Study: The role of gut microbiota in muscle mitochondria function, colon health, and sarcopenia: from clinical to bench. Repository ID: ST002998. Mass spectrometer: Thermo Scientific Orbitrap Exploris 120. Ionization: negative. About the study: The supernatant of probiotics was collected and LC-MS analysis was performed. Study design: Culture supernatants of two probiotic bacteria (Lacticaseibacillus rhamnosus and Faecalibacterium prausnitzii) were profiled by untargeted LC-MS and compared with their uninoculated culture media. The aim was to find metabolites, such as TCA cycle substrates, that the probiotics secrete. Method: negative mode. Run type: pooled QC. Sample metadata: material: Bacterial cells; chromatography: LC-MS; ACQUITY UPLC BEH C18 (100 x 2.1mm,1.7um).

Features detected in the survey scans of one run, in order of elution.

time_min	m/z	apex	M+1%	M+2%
4.45	430.2	2.5e5	42	-
4.45	937.9	2.3e5	-	-
4.45	794.8	1.7e5	-	-
4.45	439.1	1.6e5	-	-
4.45	789.4	1.5e5	-	-
4.46	341.1	3.6e5	-	-
4.46	601.8	2.5e5	-	-
4.46	837.4	2.1e5	-	-
4.46	648.3	2.0e5	-	-
4.46	490.2	1.6e5	-	-
4.46	146.0	1.2e5	-	-
4.46	703.8	1.1e5	-	-
4.46	437.2	1.1e5	-	-
4.48	503.2	1.0e6	-	-
4.48	601.1	8.1e5	20	-
4.48	473.1	4.3e5	-	-
4.48	275.1	3.0e5	-	-
4.48	567.2	2.5e5	-	-
4.48	521.2	2.3e5	-	-
4.48	497.1	2.1e5	-	-
4.48	837.9	1.9e5	-	-
4.48	567.7	1.6e5	-	-
4.48	766.3	8.7e4	-	-
4.49	425.1	9.3e5	13	-
4.49	357.0	8.0e5	-	-
4.49	252.6	6.1e5	-	-
4.49	442.2	2.4e5	-	-
4.49	436.2	2.3e5	-	-
4.49	205.0	1.7e5	-	-
4.49	836.9	1.6e5	-	-
4.49	600.3	1.5e5	-	-
4.49	485.2	1.3e5	-	-
4.49	513.2	1.2e5	-	-
4.49	525.2	1.2e5	-	-
4.50	668.1	4.5e5	-	-
4.50	548.8	4.3e5	-	-
4.50	403.2	2.4e5	-	-
4.50	159.0	2.2e5	-	-
4.50	587.2	1.6e5	-	-
4.51	336.6	1.6e6	-	-
4.51	762.3	1.1e6	32	-
4.51	762.8	7.9e5	-	-
4.51	771.2	7.7e5	-	-
4.51	333.5	6.7e5	-	-
4.51	467.2	3.7e5	-	-
4.51	519.7	3.7e5	-	-
4.51	412.1	2.9e5	-	-
4.51	520.7	2.3e5	-	-
4.51	844.9	2.1e5	53	-
4.51	726.3	2.0e5	-	-
4.51	364.2	1.9e5	-	-
4.51	626.3	1.8e5	-	-
4.51	520.2	1.8e5	-	-
4.51	590.7	1.8e5	-	-
4.51	467.7	1.2e5	-	-
4.52	549.2	6.5e5	-	-
4.52	547.8	4.2e5	-	-
4.52	845.3	3.5e5	-	-
4.52	394.2	3.1e5	-	-
4.52	518.7	2.7e5	-	-
4.52	586.3	2.5e5	-	-
4.52	350.1	2.3e5	-	-
4.52	572.3	2.1e5	-	-
4.52	726.8	2.0e5	-	-
4.52	616.3	1.6e5	-	-
4.52	599.6	1.5e5	-	-
4.52	627.1	1.4e5	-	-
4.52	796.9	1.4e5	-	-
4.52	519.2	1.3e5	-	-
4.52	627.8	1.2e5	-	-
4.52	274.1	1.1e5	-	-
4.53	422.1	9.0e5	-	-
4.53	422.6	2.8e5	-	-
4.53	510.7	2.0e5	-	-
4.54	543.7	1.1e6	21	-
4.54	649.8	7.0e5	44	-
4.54	544.2	5.7e5	-	-
4.54	650.3	3.6e5	60	-
4.54	449.6	3.1e5	-	-
4.54	493.2	2.9e5	-	-
4.54	624.8	2.6e5	-	-
4.54	367.1	2.5e5	-	-
4.54	522.2	2.4e5	-	-
4.54	735.2	1.5e5	-	-
4.54	779.4	1.3e5	-	-
4.54	426.7	1.3e5	-	-
4.54	406.6	1.2e5	-	-
4.54	741.8	1.2e5	-	-
4.54	714.8	7.8e4	-	-
4.55	486.2	1.7e6	-	-
4.55	540.2	8.5e5	25	-
4.55	486.7	6.0e5	-	-
4.55	521.7	5.2e5	-	-
4.55	255.2	5.2e5	25	-
4.55	242.2	5.0e5	-	-
4.55	404.1	4.7e5	-	-
4.55	620.2	4.6e5	-	-
4.55	757.8	4.2e5	-	-
4.55	666.8	3.9e5	-	-
4.55	491.2	3.6e5	-	-
